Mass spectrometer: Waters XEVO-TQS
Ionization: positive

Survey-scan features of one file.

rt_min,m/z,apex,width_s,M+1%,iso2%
2.62,208.014,1.1e7,24,-,-
2.62,208.077,1.0e7,24,-,-
2.62,208.329,7.9e6,24,-,-
2.62,258.565,7.4e6,60,-,-
2.62,149.455,6.9e6,30,-,-
2.66,208.266,1.0e7,24,-,-
2.66,207.888,9.4e6,24,-,-
2.66,207.762,9.4e6,22,-,-
2.66,208.203,8.6e6,24,-,-
2.66,258.691,8.2e6,72,-,-
2.66,207.573,5.7e6,16,-,-
2.69,208.140,1.0e7,24,-,-
2.69,138.802,7.5e6,18,-,-
2.69,138.865,6.8e6,26,-,-
2.69,138.928,6.5e6,28,-,-
2.69,139.307,5.3e6,14,-,-
2.72,318.883,2.0e7,26,-,-
2.72,318.820,1.7e7,28,-,-
2.72,202.215,8.6e6,18,-,-
2.72,139.181,7.9e6,24,-,-
2.72,139.054,7.4e6,18,-,-
2.72,201.711,7.4e6,18,-,-
2.72,246.463,7.1e6,12,-,-
2.72,202.404,6.6e6,14,-,-
2.72,139.117,6.4e6,28,-,-
2.72,138.739,6.2e6,16,-,-
2.72,138.991,5.9e6,24,-,-
2.76,201.332,6.2e7,20,12,-
2.76,200.891,6.2e7,20,-,-
2.76,200.954,6.1e7,20,-,-
2.76,200.765,5.6e7,20,-,-
2.76,201.395,5.2e7,20,16,-
2.76,200.702,5.2e7,18,-,-
2.76,200.639,4.3e7,20,-,-
2.76,200.576,3.3e7,20,-,-
2.76,201.458,3.3e7,18,25,-
2.76,318.946,1.9e7,28,66,-
2.76,319.324,1.9e7,26,-,-
2.76,319.009,1.9e7,28,46,-
2.76,319.198,1.9e7,32,-,-
